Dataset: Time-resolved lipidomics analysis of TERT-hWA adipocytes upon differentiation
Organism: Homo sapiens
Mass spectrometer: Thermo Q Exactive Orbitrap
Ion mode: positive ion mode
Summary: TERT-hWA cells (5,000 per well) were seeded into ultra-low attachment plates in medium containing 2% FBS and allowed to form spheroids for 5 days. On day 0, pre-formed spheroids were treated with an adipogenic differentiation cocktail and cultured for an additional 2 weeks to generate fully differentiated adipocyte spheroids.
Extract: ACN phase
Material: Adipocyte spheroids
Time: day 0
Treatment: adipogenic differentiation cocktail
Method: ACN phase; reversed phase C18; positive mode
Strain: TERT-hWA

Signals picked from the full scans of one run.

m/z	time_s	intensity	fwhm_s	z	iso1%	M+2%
294.2641	800	3.9e4	21	-	-	-
427.2461	800	3.5e4	43	-	-	-
400.9034	803	4.5e4	118	-	-	-
346.0320	803	3.8e4	35	-	-	-
799.6699	805	1.2e5	45	1	53	-
393.2882	808	5.0e4	37	-	-	-
332.0058	808	4.2e4	101	-	-	-
276.8787	808	3.7e4	24	-	-	-
407.2823	808	3.5e4	13	-	-	-
652.6725	811	1.3e5	19	1	58	-
638.6569	811	1.3e5	24	1	50	-
596.6098	811	1.1e5	21	-	-	-
624.6414	811	6.4e4	24	-	-	-
390.2491	813	4.5e4	70	-	-	-
582.8630	813	4.4e4	43	-	-	-
273.1390	813	4.3e4	134	-	-	-
635.8800	813	4.1e4	59	-	-	-
612.5571	816	9.9e4	13	-	-	-
617.5123	819	1.5e5	16	-	-	-
752.5586	819	6.4e4	27	-	-	-
431.2385	821	4.7e4	105	-	-	-
329.2301	821	4.4e4	24	-	-	-
495.8342	821	3.8e4	32	-	-	-
591.4969	824	8.2e4	16	-	-	-
802.6332	824	5.6e4	37	-	-	-
665.4612	824	3.8e4	37	-	-	-
408.3110	824	3.7e4	32	-	-	-
704.5589	829	6.6e4	24	-	-	-
322.2956	829	3.6e4	29	-	-	-
352.2336	832	4.9e4	88	-	-	-
326.2688	832	4.3e4	67	-	-	-
328.2483	832	3.8e4	35	-	-	-
284.1861	835	4.4e4	21	-	-	-
456.2304	837	5.6e4	491	-	-	-
320.2435	837	4.3e4	115	-	-	-
276.1194	840	4.4e4	122	-	-	-
389.3465	843	4.3e4	184	-	-	-
513.3717	843	4.3e4	80	-	-	-
255.1209	843	4.1e4	88	-	-	-
344.0351	843	4.1e4	56	-	-	-
797.6272	845	8.9e4	24	1	65	-
792.6719	845	6.6e4	19	-	-	-
455.3141	845	4.7e4	93	-	-	-
835.6673	848	9.0e4	56	1	53	-
271.2271	848	4.5e4	48	-	-	-
336.2384	848	4.1e4	59	-	-	-
309.2838	851	3.9e4	24	-	-	-
348.2022	851	3.9e4	32	-	-	-
277.1778	851	3.7e4	21	-	-	-
300.2537	856	4.2e4	51	-	-	-
330.2641	856	4.0e4	16	-	-	-
278.1316	858	4.3e4	24	-	-	-
373.1395	861	4.3e4	24	-	-	-
536.8036	861	4.1e4	16	-	-	-
316.1754	864	4.5e4	147	-	-	-
415.1860	864	4.3e4	61	-	-	-
479.3943	864	3.8e4	43	-	-	-
316.2486	864	3.6e4	43	-	-	-
816.6492	866	7.5e4	40	-	-	-
384.3475	866	4.7e4	32	-	-	-
702.4134	866	3.9e4	27	-	-	-
830.8087	869	4.5e4	59	-	-	-
748.6221	872	8.2e4	53	-	-	-
828.7044	872	4.5e4	35	-	-	-
635.8804	874	4.1e4	13	-	-	-
279.1803	874	3.8e4	27	-	-	-
400.8281	877	3.9e4	16	-	-	-
278.1317	877	3.9e4	40	-	-	-
286.2744	877	3.7e4	51	-	-	-
329.2302	880	5.8e4	75	-	-	-
613.1839	880	4.7e4	69	-	-	-
302.2329	880	3.5e4	13	-	-	-
809.6516	882	7.6e4	43	1	46	-
827.7015	882	7.3e4	67	-	-	-
816.7026	882	4.6e4	37	-	-	-
429.3195	882	3.9e4	53	-	-	-
538.8007	882	3.9e4	19	-	-	-
295.9428	882	3.5e4	21	-	-	-
338.2690	888	4.4e4	45	-	-	-
285.2427	890	3.6e4	43	-	-	-
300.2537	893	3.7e4	19	-	-	-
409.2722	896	5.6e4	499	-	-	-
260.1941	896	4.4e4	77	-	-	-
420.9687	896	3.6e4	32	-	-	-
800.3059	898	1.0e5	11	1	78	-
326.2542	898	4.7e4	56	-	-	-
320.2435	898	4.3e4	72	-	-	-
397.1840	898	4.2e4	75	-	-	-
381.3412	898	4.0e4	37	-	-	-
631.5548	901	5.3e4	11	-	-	-
765.5791	901	4.3e4	61	-	-	-
1032.7744	901	4.0e4	61	-	-	-
645.5437	904	7.9e4	29	-	-	-
694.7192	904	7.0e4	16	-	-	-
640.5883	904	4.9e4	29	-	-	-
273.1390	904	4.2e4	112	-	-	-
845.8000	904	3.8e4	56	-	-	-
489.8767	906	3.5e4	32	-	-	-
635.8801	909	4.1e4	16	-	-	-
322.2955	909	4.1e4	66	-	-	-
